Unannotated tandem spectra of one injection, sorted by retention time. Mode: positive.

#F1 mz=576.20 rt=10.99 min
Big peaks: 461.9305
Mid-size peaks: 418.0135	462.9348	492.0200
Small peaks: 378.9773	419.0589	420.0491	463.8918	493.0206

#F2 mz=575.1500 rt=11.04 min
Big peaks: 417.9781	461.8955
Mid-size peaks: 462.9530	491.9261
Small peaks: 418.9118	492.8967

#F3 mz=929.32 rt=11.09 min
Big peaks: 744.3081	911.2505
Mid-size peaks: 726.3308	727.2056
Small peaks: 317.8504	369.7372	588.1523	745.3071

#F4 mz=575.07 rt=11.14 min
Big peaks: 461.9097
Mid-size peaks: 418.0016	492.0082
Small peaks: 462.7880	493.0292

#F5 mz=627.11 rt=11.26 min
Big peaks: 583.0619	609.0698
Mid-size peaks: 568.0986	581.1162	599.0095
Small peaks: 520.1392	555.0371

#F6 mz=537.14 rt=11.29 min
Big peaks: 491.9379
Mid-size peaks: 519.0625	519.9451
Small peaks: 200.9354	309.8304	425.2249	465.9979	491.0609	509.7753	517.9446

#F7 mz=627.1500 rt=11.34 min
Big peaks: 583.0276
Mid-size peaks: 568.0208	581.1206	599.0844	609.0813
Small peaks: 403.4656	435.9509	479.8559	520.0460	542.1820	555.2380	568.9514	582.1890	583.9993	600.1055

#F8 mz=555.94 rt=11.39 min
Big peaks: 526.9869	537.0457
Mid-size peaks: 425.9358	509.0825
Small peaks: 286.0477	424.5129	442.0066	485.0078	486.0980	510.5246	527.8811	538.0305

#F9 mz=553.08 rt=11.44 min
Big peaks: 525.0175	535.0260
Mid-size peaks: 423.9560	507.0020
Small peaks: 424.8340	451.9557	480.9769	507.9346

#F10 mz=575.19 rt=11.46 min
Big peaks: 531.0819	557.1133
Mid-size peaks: 417.8805	462.0368	516.1165	546.9460
Small peaks: 462.9251	503.0205	517.0933	529.3225	532.0518	557.9863

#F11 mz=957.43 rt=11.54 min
Big peaks: 726.3535	744.3269	939.2847
Mid-size peaks: 745.2969	940.2817
Small peaks: 708.3044	727.3591

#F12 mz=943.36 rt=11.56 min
Big peaks: 925.1426
Mid-size peaks: 728.1670	729.1511
Small peaks: 320.8292	416.0228	695.3767	709.3091	711.2339	712.2253	716.9473	730.1995	731.4312	826.4482	923.8577	926.0569

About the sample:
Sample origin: Microcystis aeruginosa
Acquired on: LCQ Classic
Study: Microcystis aeruginosa
Keywords: proteomics
